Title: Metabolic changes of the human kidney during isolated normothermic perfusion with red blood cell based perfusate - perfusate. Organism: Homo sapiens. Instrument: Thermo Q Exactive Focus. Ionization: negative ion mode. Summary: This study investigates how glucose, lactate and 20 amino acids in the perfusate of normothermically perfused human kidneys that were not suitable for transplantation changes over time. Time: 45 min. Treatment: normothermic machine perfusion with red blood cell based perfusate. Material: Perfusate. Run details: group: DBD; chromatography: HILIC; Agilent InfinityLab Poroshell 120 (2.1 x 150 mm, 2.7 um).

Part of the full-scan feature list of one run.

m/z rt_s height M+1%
157.005 724 7.1e4 -
268.938 724 3.9e4 -
174.907 724 1.7e5 -
897.782 724 8.7e4 -
187.107 724 7.2e4 -
306.875 724 1.8e5 -
167.057 724 1.0e5 -
160.893 724 5.7e4 -
985.763 725 4.4e4 -
134.865 725 4.0e4 -
156.894 725 1.4e5 -
373.905 725 4.2e4 -
79.957 725 3.9e4 -
312.856 726 4.2e4 -
128.951 726 4.0e4 -
147.067 726 3.9e4 -
115.007 726 3.1e5 -
157.087 726 7.8e4 -
545.861 726 5.7e4 -
394.857 726 4.7e4 -
797.888 727 6.7e4 -
828.781 727 5.9e4 -
254.371 727 4.8e4 -
357.909 727 4.3e4 -
290.107 727 3.8e4 -
156.895 727 8.9e4 -
633.843 727 7.6e4 -
256.871 727 4.8e4 -
565.843 727 8.3e4 -
206.942 727 8.1e4 -
484.025 727 5.1e4 -
308.877 727 3.9e4 -
288.083 727 3.7e4 -
566.839 727 1.3e5 -
241.012 727 1.1e5 -
119.069 727 5.4e4 -
916.760 728 6.5e4 -
652.821 728 6.5e4 -
172.957 728 5.2e4 -
353.929 728 3.5e4 -
